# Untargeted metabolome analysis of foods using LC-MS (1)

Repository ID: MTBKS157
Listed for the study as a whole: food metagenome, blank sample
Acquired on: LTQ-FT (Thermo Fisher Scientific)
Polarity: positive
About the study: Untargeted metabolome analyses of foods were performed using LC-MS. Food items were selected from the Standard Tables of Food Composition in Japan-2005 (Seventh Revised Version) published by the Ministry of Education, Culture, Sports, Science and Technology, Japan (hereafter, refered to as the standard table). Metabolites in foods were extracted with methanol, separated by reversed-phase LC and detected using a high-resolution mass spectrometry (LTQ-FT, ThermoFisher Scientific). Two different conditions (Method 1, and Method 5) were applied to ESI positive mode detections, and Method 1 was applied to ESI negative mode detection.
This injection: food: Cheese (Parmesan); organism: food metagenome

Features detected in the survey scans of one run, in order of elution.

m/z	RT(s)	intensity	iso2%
746.545	6212	2.5e4	-
703.549	6217	7.0e5	-
712.614	6217	6.4e5	11
726.616	6217	1.3e5	-
404.317	6217	1.2e5	-
754.630	6217	9.7e4	-
649.502	6217	9.1e4	-
774.650	6217	5.2e4	-
753.542	6217	1.8e4	-
327.253	6222	4.3e4	-
488.395	6222	2.7e4	-
912.796	6222	1.8e4	-
779.636	6222	1.6e4	-
675.757	6222	1.6e4	-
685.582	6226	4.0e5	-
586.506	6226	2.6e5	-
502.410	6226	4.5e4	-
664.564	6226	3.6e4	-
588.512	6226	3.2e4	-
1127.955	6226	3.2e4	-
1120.607	6226	2.6e4	-
781.650	6226	2.3e4	-
1131.904	6229	1.6e5	22
736.612	6229	1.5e5	-
705.561	6229	1.0e5	-
645.551	6229	8.0e4	-
639.532	6229	7.7e4	-
911.785	6229	1.7e4	-
495.276	6232	6.5e4	-
804.596	6232	5.2e4	-
970.722	6232	2.8e4	-
819.618	6232	1.6e4	-
370.332	6236	1.1e5	-
629.480	6236	2.8e4	-
1184.955	6236	2.3e4	-
660.567	6236	2.0e4	-
562.072	6236	1.6e4	-
667.569	6241	3.3e5	16
644.548	6241	1.8e5	-
979.857	6241	1.5e5	34
430.332	6241	7.6e4	-
760.578	6241	5.8e4	-
782.648	6241	3.9e4	-
745.527	6241	3.7e4	-
997.872	6241	3.6e4	-
514.412	6241	1.9e4	-
555.463	6241	1.9e4	-
560.754	6241	1.6e4	-
625.518	6246	1.5e5	-
587.509	6246	9.9e4	-
694.517	6246	4.9e4	-
1153.980	6246	2.4e4	-
746.540	6246	2.4e4	-
971.729	6246	1.9e4	-
841.118	6246	1.6e4	-
716.554	6250	6.7e4	-
748.620	6250	6.3e4	-
613.799	6250	3.7e4	-
777.629	6250	2.6e4	-
547.472	6250	2.3e4	-
846.073	6250	1.7e4	-
728.550	6255	8.8e4	-
739.627	6255	8.6e4	-
643.542	6255	2.9e4	-
847.687	6255	2.3e4	-
693.516	6259	7.8e4	-
752.626	6259	5.9e4	-
769.622	6259	4.1e4	-
782.661	6259	4.0e4	-
528.425	6259	2.6e4	-
967.427	6259	2.1e4	-
396.348	6263	5.2e4	-
628.501	6263	5.0e4	-
686.503	6263	4.6e4	-
846.648	6263	3.8e4	-
640.536	6263	3.3e4	-
755.649	6263	2.5e4	-
532.386	6267	1.4e5	-
1005.878	6267	3.7e4	-
523.324	6267	3.4e4	-
753.556	6267	2.8e4	-
519.371	6267	2.8e4	-
630.537	6267	2.6e4	-
1153.955	6267	2.3e4	-
1166.053	6267	2.1e4	-
701.535	6270	7.6e5	-
710.594	6270	7.4e5	-
717.506	6270	9.2e4	-
584.475	6270	5.5e4	-
720.511	6270	3.6e4	-
668.551	6270	2.5e4	-
759.620	6270	1.5e4	-
707.583	6275	1.5e5	-
689.514	6275	2.8e4	-
767.617	6275	2.2e4	-
519.211	6275	1.7e4	-
792.649	6275	1.6e4	-
725.607	6279	2.7e5	-
523.473	6279	2.5e5	-
256.264	6279	1.1e5	-
568.549	6279	9.2e4	-
616.481	6279	4.3e4	-
297.290	6279	4.1e4	-
540.448	6279	4.1e4	-
970.736	6279	2.7e4	-
733.603	6279	2.1e4	-
800.647	6279	2.0e4	-
615.795	6279	1.6e4	-
1148.050	6283	6.2e4	52
1159.911	6283	3.4e4	-
964.833	6283	3.3e4	-
510.437	6283	3.2e4	-
745.624	6283	2.4e4	-
501.377	6283	1.9e4	-
730.574	6287	9.9e4	-
329.306	6287	9.6e4	-
651.532	6287	8.5e4	-
407.316	6287	6.4e4	-
838.680	6287	5.7e4	-
665.547	6287	4.9e4	-
1152.961	6287	3.9e4	-
574.495	6287	3.0e4	-
669.562	6287	2.5e4	-
521.384	6287	1.8e4	-
755.550	6287	1.6e4	-
835.759	6291	2.0e5	31
1158.927	6291	1.3e5	-
686.520	6291	1.1e5	-
622.505	6291	8.7e4	-
688.618	6291	3.8e4	-
612.645	6291	2.7e4	-
667.557	6291	2.3e4	-
1127.632	6291	2.1e4	-
525.483	6291	2.0e4	-
1178.975	6291	1.8e4	-
840.688	6291	1.5e4	-
282.279	6295	9.3e5	-
598.505	6295	6.3e5	13
724.607	6295	4.3e5	-
612.522	6295	2.5e5	-
722.595	6295	2.5e5	-
727.552	6295	2.0e5	-
624.521	6295	1.2e5	-
1183.931	6295	7.1e4	-
720.598	6295	6.7e4	-
768.598	6295	5.6e4	-
920.681	6295	5.6e4	-
780.639	6295	4.9e4	-
861.772	6295	4.3e4	-
689.591	6295	3.3e4	-
620.439	6295	3.1e4	-
629.477	6295	2.8e4	-
673.216	6295	2.7e4	-
758.602	6295	2.5e4	-
967.417	6295	2.4e4	-
538.520	6295	2.0e4	-
675.752	6295	1.7e4	-
593.277	6299	6.5e5	-
594.565	6299	3.9e5	-
936.824	6299	1.4e5	-
747.083	6299	2.6e4	-
614.738	6304	2.7e4	-
577.444	6310	5.9e5	-
603.460	6310	4.3e5	10
581.478	6314	5.8e5	8
299.222	6314	4.9e5	-
493.425	6314	4.2e5	8
383.316	6314	2.7e5	-
523.473	6314	2.5e5	-
452.270	6314	2.4e5	-
439.378	6314	1.9e5	-
618.431	6314	1.9e5	-
1157.920	6314	1.8e5	-
327.253	6314	1.7e5	-
592.415	6314	1.5e5	-
702.515	6314	1.5e5	-
355.284	6314	1.5e5	-
409.331	6314	1.1e5	-
407.316	6314	9.0e4	-
411.347	6314	8.1e4	-
465.394	6314	6.9e4	-
714.436	6314	6.4e4	-
381.300	6314	6.2e4	-
663.455	6314	3.8e4	-
740.449	6314	2.9e4	-
283.263	6314	2.8e4	-
962.245	6314	2.6e4	-
750.201	6314	2.5e4	-
182.985	6318	7.6e4	-
607.426	6321	2.8e4	-
411.243	6324	1.2e5	-
324.207	6324	2.5e4	-
511.168	6327	1.7e4	-
352.193	6338	1.9e4	-
396.233	6340	3.3e4	-
874.669	6340	2.5e4	-
